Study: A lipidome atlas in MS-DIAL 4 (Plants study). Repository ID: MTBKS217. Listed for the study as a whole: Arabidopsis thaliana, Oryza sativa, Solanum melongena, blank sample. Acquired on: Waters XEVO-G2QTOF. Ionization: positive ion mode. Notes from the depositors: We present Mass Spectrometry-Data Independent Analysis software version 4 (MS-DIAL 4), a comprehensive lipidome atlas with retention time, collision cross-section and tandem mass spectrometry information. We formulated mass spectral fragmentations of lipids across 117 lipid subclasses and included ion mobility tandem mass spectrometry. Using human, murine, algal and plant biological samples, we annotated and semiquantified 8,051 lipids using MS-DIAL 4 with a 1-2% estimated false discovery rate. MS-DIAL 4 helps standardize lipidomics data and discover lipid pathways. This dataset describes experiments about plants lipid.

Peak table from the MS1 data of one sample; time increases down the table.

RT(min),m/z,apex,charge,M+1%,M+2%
12.62,428.3752,3.1e2,-,-,-
12.63,908.9099,6.4e2,1,71,-
12.63,103.1113,4.8e2,-,-,-
12.63,217.1095,3.4e2,-,-,-
12.63,690.5049,3.2e2,-,-,-
12.63,219.1705,5.8e2,-,-,-
12.63,102.0926,3.6e2,-,-,-
12.63,1076.9996,3.5e2,-,-,-
12.64,419.3164,3.8e2,-,-,-
12.64,338.3401,3.8e2,-,-,-
12.65,199.1701,5.7e2,-,-,-
12.65,485.4316,3.4e2,-,-,-
12.65,157.0993,2.8e2,-,-,-
12.65,934.9163,2.7e2,-,-,-
12.65,171.1499,9.1e2,-,-,-
12.65,536.4404,3.4e2,-,-,-
12.65,1078.0136,3.3e2,-,-,-
12.65,418.2441,3.0e2,-,-,-
12.65,1077.0176,2.9e2,-,-,-
12.65,128.1098,6.7e2,-,-,-
12.66,151.0936,4.9e2,-,-,-
12.66,871.5665,3.1e2,-,-,-
12.67,121.1210,8.3e2,-,-,-
12.67,504.3198,5.4e2,-,-,-
12.67,219.1731,2.8e2,-,-,-
12.68,413.2742,4.9e2,-,-,-
12.68,329.0024,3.4e2,-,-,-
12.68,187.1287,2.7e2,-,-,-
12.68,241.2035,7.2e2,-,-,-
12.68,427.3763,6.8e2,-,-,-
12.68,151.1022,3.3e2,-,-,-
12.68,118.0877,3.9e2,-,-,-
12.68,128.1068,3.8e2,-,-,-
12.68,142.1235,3.1e2,-,-,-
12.68,214.0888,2.7e2,-,-,-
12.69,171.1456,1.0e3,-,-,-
12.69,121.1232,7.9e2,-,-,-
12.69,167.0362,5.7e2,-,-,-
12.69,871.5795,4.6e2,-,-,-
12.69,135.1027,3.9e2,-,-,-
12.69,156.1078,2.8e2,-,-,-
12.70,198.1637,3.6e2,-,-,-
12.70,195.1270,3.5e2,-,-,-
12.70,688.4922,2.9e2,-,-,-
12.70,156.1357,2.8e2,-,-,-
12.71,413.2593,7.4e2,-,-,-
12.71,449.3443,3.9e2,-,-,-
12.71,155.1096,3.2e2,-,-,-
12.71,171.1506,8.1e2,-,-,-
12.71,413.2668,8.0e2,-,-,-
12.72,690.5087,4.9e2,-,-,-
12.72,338.3427,3.5e2,-,-,-
12.72,279.1587,9.4e2,1,22,-
12.72,193.1421,3.7e2,-,-,-
12.72,419.3224,3.3e2,-,-,-
12.73,151.0955,8.3e2,-,-,-
12.73,450.3523,6.9e2,-,-,-
12.73,157.1365,3.0e2,-,-,-
12.73,241.2050,3.8e2,-,-,-
12.74,125.1084,5.8e2,-,-,-
12.74,228.1985,4.3e2,-,-,-
12.74,908.9209,3.7e2,-,-,-
12.74,156.1388,3.3e2,-,-,-
12.75,139.0443,5.7e2,-,-,-
12.75,393.2935,4.8e2,-,-,-
12.75,714.5137,3.7e2,-,-,-
12.75,198.1573,3.6e2,-,-,-
12.75,436.3323,2.9e2,-,-,-
12.75,262.0482,2.8e2,-,-,-
12.75,429.2438,3.2e2,-,-,-
12.75,131.0313,3.1e2,-,-,-
12.76,716.5255,3.5e2,-,-,-
12.76,186.0406,9.3e2,-,-,-
12.76,164.9200,3.0e2,-,-,-
12.76,129.0673,2.9e2,-,-,-
12.77,156.1130,5.3e2,-,-,-
12.77,449.3532,4.2e2,-,-,-
12.77,187.1265,3.3e2,-,-,-
12.77,195.1230,4.0e2,-,-,-
12.77,107.9667,3.1e2,-,-,-
12.78,190.9590,1.1e3,-,-,-
12.78,188.9555,9.3e2,-,-,-
12.78,171.1479,1.1e3,-,-,-
12.78,449.3367,3.9e2,-,-,-
12.78,139.1246,3.7e2,-,-,-
12.79,198.1585,2.7e2,-,-,-
12.79,199.1685,3.4e2,-,-,-
12.79,717.4372,4.5e2,-,-,-
12.80,234.0570,3.9e2,-,-,-
12.80,207.1615,3.3e2,-,-,-
12.80,427.3849,3.3e2,-,-,-
12.81,173.0804,3.4e2,-,-,-
12.81,401.2167,3.2e2,-,-,-
12.81,719.4584,4.9e2,-,-,-
12.81,183.1022,3.4e2,-,-,-
12.82,114.0920,6.9e2,-,-,-
12.82,413.2712,5.1e2,-,-,-
12.82,171.1083,3.4e2,-,-,-
12.82,135.1004,3.2e2,-,-,-
12.82,158.1560,2.8e2,-,-,-
12.82,714.5124,5.6e2,-,-,-
12.82,193.1404,3.3e2,-,-,-
12.83,688.4824,3.9e2,-,-,-
12.83,199.1807,3.4e2,-,-,-
12.83,241.2012,2.7e2,-,-,-
12.83,228.1952,4.3e2,-,-,-
12.84,714.4972,5.7e2,-,-,-
12.84,279.1619,5.2e2,-,-,-
12.84,152.0786,2.7e2,-,-,-
12.84,125.1029,2.7e2,-,-,-
12.84,170.1138,3.0e2,-,-,-
12.85,258.1145,2.8e2,-,-,-
12.85,199.0053,4.1e2,-,-,-
12.86,157.0984,5.5e2,-,-,-
12.86,205.0846,3.0e2,-,-,-
12.86,712.4828,6.3e2,-,-,-
12.86,190.9568,1.3e3,-,-,-
12.86,200.9982,4.4e2,-,-,-
12.87,118.0879,5.5e2,-,-,-
12.87,690.5066,5.3e2,-,-,-
12.87,251.1893,5.5e2,-,-,-
12.87,392.2907,5.1e2,-,-,-
12.88,128.1069,3.1e2,-,-,-
12.88,118.0826,2.7e2,-,-,-
12.88,392.2784,4.2e2,-,-,-
12.89,712.5040,5.5e2,-,-,-
12.89,688.4763,3.2e2,-,-,-
12.90,139.0440,6.0e2,-,-,-
12.90,279.1618,3.8e2,-,-,-
12.90,715.5178,3.4e2,-,-,-
12.90,279.1583,4.4e2,-,-,-
12.91,111.0923,6.1e2,-,-,-
12.91,215.0241,3.4e2,-,-,-
12.92,188.9579,1.5e3,-,-,-
12.92,251.1856,4.1e2,-,-,-
12.92,121.1208,3.1e2,-,-,-
12.93,171.1492,9.4e2,-,-,-
12.93,198.1618,2.8e2,-,-,-
12.93,195.1211,5.9e2,-,-,-
12.94,111.0893,3.1e2,-,-,-
12.95,200.0628,4.7e2,-,-,-
12.95,1331.7539,4.3e2,-,-,-
12.95,690.4839,2.9e2,-,-,-
12.95,114.0930,2.7e2,-,-,-
12.95,184.9858,3.0e2,-,-,-
12.96,125.9859,2.9e2,-,-,-
12.96,756.5568,3.7e2,-,-,-
12.96,200.9977,3.4e2,-,-,-
12.96,199.0033,6.3e2,-,-,-
12.96,712.4990,2.9e2,-,-,-
12.97,114.0909,4.9e2,-,-,-
12.97,156.1094,2.7e2,-,-,-
12.98,764.5360,4.8e2,-,-,-
12.98,102.0906,2.7e2,-,-,-
12.99,1214.9186,2.8e2,-,-,-
12.99,171.1542,6.3e2,-,-,-
12.99,756.5503,3.3e2,-,-,-
13.00,186.0444,8.2e2,-,-,-
13.00,139.0439,5.5e2,-,-,-
13.00,111.0886,4.8e2,-,-,-
13.00,195.1103,3.7e2,-,-,-
13.00,712.4866,3.3e2,-,-,-
13.00,219.0924,3.5e2,-,-,-
13.01,234.0544,5.6e2,-,-,-
13.01,318.1432,3.4e2,-,-,-
13.01,1214.7102,2.9e2,-,-,-
13.02,190.9581,1.2e3,-,-,-
13.02,234.0575,5.9e2,-,-,-
13.02,239.1543,3.4e2,-,-,-
13.02,129.1049,5.2e2,-,-,-
13.02,157.0952,3.4e2,-,-,-
13.02,163.1343,3.1e2,-,-,-
13.03,111.0922,3.5e2,-,-,-
13.03,792.5626,3.7e2,-,-,-
13.04,769.4941,5.6e2,1,33,-
13.04,139.0432,4.6e2,-,-,-
13.04,167.0101,2.8e2,-,-,-
13.04,199.1691,3.1e2,-,-,-
13.05,171.1535,9.9e2,-,-,-
13.05,151.0982,5.0e2,-,-,-
13.05,149.9313,1.2e3,-,-,-
13.05,198.9990,5.1e2,-,-,-
13.05,197.0026,3.8e2,-,-,-
13.05,125.9870,2.7e2,-,-,-
13.06,170.1306,1.2e3,-,-,-
13.06,128.1066,3.4e2,-,-,-
13.06,764.5382,7.6e2,-,-,-
13.06,778.5473,3.2e2,-,-,-
13.07,714.4837,2.8e2,-,-,-
13.07,756.5502,2.9e2,1,62,-
13.07,251.1829,2.8e2,-,-,-
13.07,391.2783,7.1e2,-,-,-
13.07,181.0231,4.6e2,-,-,-
13.07,228.1978,3.5e2,-,-,-
13.07,954.6219,3.0e2,-,-,-
13.08,182.9824,3.3e2,-,-,-
13.08,139.0465,3.3e2,-,-,-
13.08,167.0153,3.3e2,-,-,-
13.08,764.5272,6.3e2,-,-,-
13.08,769.4898,2.9e2,-,-,-
